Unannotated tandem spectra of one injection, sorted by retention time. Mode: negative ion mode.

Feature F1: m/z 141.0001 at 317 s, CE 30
**>33%** 121.855; 119.939; 117.085; 113.013; 111.973; 89.072; 81.074

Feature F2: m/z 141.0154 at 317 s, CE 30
**>33%** 130.091; 117.668

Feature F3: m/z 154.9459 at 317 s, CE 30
**>33%** 154.946
**<8%** 146.133

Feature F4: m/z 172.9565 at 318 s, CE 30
**>33%** 154.946
**8-33%** 172.956
**<8%** 154.915; 76.968

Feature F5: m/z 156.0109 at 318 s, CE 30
**>33%** 156.011; 92.049
**<8%** 126.012; 79.979; 78.972

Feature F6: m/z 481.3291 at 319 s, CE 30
**>33%** 201.226; 173.055; 130.871; 74.864

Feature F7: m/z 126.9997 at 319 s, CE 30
**>33%** 96.218; 81.682; 79.055

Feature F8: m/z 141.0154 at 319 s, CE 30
**>33%** 130.123; 97.906; 86.099; 81.012

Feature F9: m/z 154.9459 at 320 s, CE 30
**>33%** 154.946
**<8%** 136.517; 75.550; 72.992

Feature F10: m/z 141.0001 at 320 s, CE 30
**>33%** 123.025; 123.008; 122.989; 117.103; 112.998; 111.883; 111.840; 93.979; 87.864; 87.102; 86.922

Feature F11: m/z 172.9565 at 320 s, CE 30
**>33%** 154.946
**8-33%** 172.956
**<8%** 154.976; 154.908; 76.968

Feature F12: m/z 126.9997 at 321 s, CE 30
**>33%** 113.268; 77.611

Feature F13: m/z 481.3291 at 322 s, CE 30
**>33%** 391.233; 191.517; 113.145; 84.157

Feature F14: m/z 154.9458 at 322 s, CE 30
**>33%** 154.946
**<8%** 141.049; 72.991

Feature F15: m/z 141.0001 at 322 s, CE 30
**>33%** 120.209; 107.116

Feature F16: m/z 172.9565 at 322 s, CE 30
**>33%** 154.946
**8-33%** 172.956
**<8%** 154.915; 76.968

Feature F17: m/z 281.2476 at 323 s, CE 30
**>33%** 281.248

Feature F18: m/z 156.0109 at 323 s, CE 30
**>33%** 156.011; 92.049
**<8%** 79.980; 78.972

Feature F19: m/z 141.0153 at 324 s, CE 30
**>33%** 136.174; 136.161; 135.122; 131.956; 131.868; 127.002; 121.956; 118.929; 109.864; 100.072; 94.864; 86.117; 82.910; 76.111; 75.009

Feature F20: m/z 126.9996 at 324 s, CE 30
**>33%** 126.904

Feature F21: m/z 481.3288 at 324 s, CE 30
**>33%** 391.234; 179.112; 154.984; 74.984

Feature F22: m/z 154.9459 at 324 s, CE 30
**>33%** 154.946
**<8%** 108.937; 98.993; 72.992

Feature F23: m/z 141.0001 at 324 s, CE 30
**>33%** 119.837; 97.527; 70.521

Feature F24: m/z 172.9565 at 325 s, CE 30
**>33%** 154.946
**8-33%** 172.956
**<8%** 154.977; 76.968

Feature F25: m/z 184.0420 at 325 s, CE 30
**>33%** 184.042
**8-33%** 166.031
**<8%** 182.025; 94.979; 76.969

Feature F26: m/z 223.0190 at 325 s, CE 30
**>33%** 141.015
**<8%** 86.421; 86.415

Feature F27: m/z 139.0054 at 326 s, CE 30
**>33%** 139.005; 96.959
**<8%** 108.593; 101.918

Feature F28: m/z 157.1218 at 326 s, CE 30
**>33%** 157.122; 113.924
**8-33%** 98.938
**<8%** 139.074; 113.096; 96.975; 93.052; 75.007

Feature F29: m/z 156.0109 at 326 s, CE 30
**>33%** 156.011; 92.049
**<8%** 81.000; 79.980; 78.972

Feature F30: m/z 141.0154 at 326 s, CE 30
**>33%** 110.412; 98.984; 93.612; 92.069; 70.030

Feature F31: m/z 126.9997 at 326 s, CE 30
**>33%** 94.542; 81.514

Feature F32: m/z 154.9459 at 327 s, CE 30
**>33%** 154.946
**<8%** 127.051; 106.845; 72.991

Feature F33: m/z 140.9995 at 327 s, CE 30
**>33%** 137.747; 77.459; 74.492; 72.674

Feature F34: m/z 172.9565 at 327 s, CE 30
**>33%** 154.946
**8-33%** 172.956
**<8%** 76.968

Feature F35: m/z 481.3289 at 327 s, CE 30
**>33%** 83.048
**8-33%** 391.232; 335.683; 270.215; 203.072; 182.954; 80.079

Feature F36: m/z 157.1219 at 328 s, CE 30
**>33%** 157.122; 113.925
**8-33%** 98.937; 75.007
**<8%** 128.989; 113.096; 96.975; 93.052; 77.022

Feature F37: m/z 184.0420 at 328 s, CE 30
**>33%** 184.042
**8-33%** 166.031
**<8%** 158.162; 79.958; 76.968

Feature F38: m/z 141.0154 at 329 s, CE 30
**>33%** 110.882; 92.018; 87.004

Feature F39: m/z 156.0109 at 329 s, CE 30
**>33%** 156.011; 92.049
**<8%** 92.860; 79.980; 78.972

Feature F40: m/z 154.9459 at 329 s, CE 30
**>33%** 154.946
**<8%** 72.992

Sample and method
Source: Homo sapiens
Mass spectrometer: Thermo Q Exactive Plus Orbitrap
This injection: time: time point 14; method: CSH, negative mode; material: jejunum lumen supernatant; factor: Time point 14
Data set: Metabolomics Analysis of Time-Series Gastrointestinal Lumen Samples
